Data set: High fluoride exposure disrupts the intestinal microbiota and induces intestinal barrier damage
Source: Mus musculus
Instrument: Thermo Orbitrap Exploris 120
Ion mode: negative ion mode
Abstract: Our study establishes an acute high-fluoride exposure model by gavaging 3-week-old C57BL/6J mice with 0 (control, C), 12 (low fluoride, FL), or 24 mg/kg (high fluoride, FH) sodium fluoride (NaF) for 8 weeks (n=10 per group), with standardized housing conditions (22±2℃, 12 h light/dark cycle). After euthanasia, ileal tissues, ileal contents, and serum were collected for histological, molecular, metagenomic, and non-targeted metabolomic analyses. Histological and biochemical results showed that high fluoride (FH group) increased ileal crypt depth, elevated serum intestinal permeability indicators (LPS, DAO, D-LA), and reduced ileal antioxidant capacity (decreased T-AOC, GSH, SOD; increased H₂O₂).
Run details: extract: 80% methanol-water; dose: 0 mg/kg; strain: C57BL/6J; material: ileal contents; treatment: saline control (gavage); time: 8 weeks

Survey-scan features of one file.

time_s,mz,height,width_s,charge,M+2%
79,212.0231,7.2e5,11,1,-
80,237.0874,6.1e5,5,1,-
80,87.0086,1.4e6,1,-,-
82,75.0087,1.3e6,2,-,-
82,257.0775,1.8e6,6,1,-
82,293.0541,8.9e5,5,1,32
82,117.0191,6.1e5,35,-,-
82,320.0728,5.8e5,5,1,-
83,75.0086,1.3e6,1,-,-
83,89.0243,4.0e6,2,-,-
83,303.0828,9.5e5,6,1,-
83,296.0995,1.9e6,6,1,-
84,89.0242,4.0e6,7,-,-
85,75.0086,1.4e6,3,-,-
86,162.8387,1.6e6,32,-,-
87,160.8417,1.7e6,32,-,-
88,75.0087,1.2e6,2,-,-
88,280.1046,5.9e5,6,1,-
89,281.0886,2.3e6,6,1,2
89,235.9257,1.6e6,34,-,-
90,386.1196,1.3e6,10,-,-
92,89.0242,3.7e6,1,-,-
93,75.0086,1.4e6,1,-,-
93,88.9879,1.1e6,5,-,-
93,111.0198,5.6e5,88,-,-
93,343.0806,9.9e5,5,1,-
93,345.0381,8.1e5,5,1,-
94,75.0086,1.4e6,2,1,-
95,87.0086,1.6e6,22,-,-
97,88.9878,1.7e6,4,-,-
98,202.0717,3.3e6,7,-,-
98,242.0859,2.4e6,7,-,-
98,403.9205,1.9e6,9,1,34
98,339.0493,1.6e6,7,1,7
98,375.0526,1.3e6,5,-,-
98,279.0814,8.6e5,5,-,-
98,331.1139,5.2e5,7,-,-
98,89.0242,3.9e6,8,-,-
98,75.0086,1.5e6,4,-,-
98,401.9236,2.1e6,9,-,-
